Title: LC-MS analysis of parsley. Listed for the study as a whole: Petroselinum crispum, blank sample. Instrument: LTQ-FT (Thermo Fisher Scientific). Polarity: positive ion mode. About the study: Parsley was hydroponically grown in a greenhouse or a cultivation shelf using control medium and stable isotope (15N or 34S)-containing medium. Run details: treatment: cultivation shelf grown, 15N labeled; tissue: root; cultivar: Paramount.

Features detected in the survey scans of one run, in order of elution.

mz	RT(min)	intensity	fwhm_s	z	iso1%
675.1202	43.50	4.9e4	26	-	-
666.2609	43.50	3.9e4	21	-	-
682.2555	43.50	3.9e4	37	-	-
503.2484	43.50	3.7e4	20	-	-
581.2246	43.50	3.7e4	21	-	-
674.1128	43.50	2.8e4	41	-	-
707.2685	43.50	2.4e4	21	-	-
249.0604	43.50	1.3e4	41	-	-
199.0292	43.50	1.3e4	232	-	-
375.1427	43.59	1.9e4	21	-	-
571.2194	43.59	1.8e4	18	-	-
520.2033	43.59	1.4e4	34	-	-
499.1797	43.59	1.3e4	14	-	-
669.2711	43.59	1.1e4	15	-	-
518.8401	43.59	1.1e4	51	-	-
555.2199	43.64	3.2e4	23	-	-
251.0911	43.64	2.9e4	21	-	-
554.2213	43.64	2.3e4	18	-	-
409.1490	43.69	5.0e4	19	1	24
663.2581	43.69	2.7e4	25	1	45
391.1392	43.69	2.6e4	19	-	-
603.2487	43.69	2.1e4	23	-	-
199.9876	43.69	1.1e4	103	-	-
689.2439	43.73	1.3e5	12	1	37
688.2448	43.73	9.9e4	12	-	-
625.1743	43.73	8.9e4	18	1	35
373.1279	43.73	8.5e4	18	1	23
465.2322	43.73	2.7e4	15	-	-
461.1722	43.73	2.3e4	20	-	-
483.2555	43.73	2.1e4	12	-	-
661.2844	43.73	1.8e4	11	-	-
447.2207	43.73	1.8e4	10	-	-
487.2169	43.73	1.5e4	12	-	-
325.1062	43.73	1.4e4	20	-	-
343.1172	43.78	7.0e4	18	-	-
553.2056	43.78	5.1e4	18	-	-
552.2068	43.78	4.1e4	18	-	-
313.0915	43.78	2.4e4	52	-	-
801.2576	43.78	1.6e4	20	-	-
482.2586	43.78	1.4e4	15	-	-
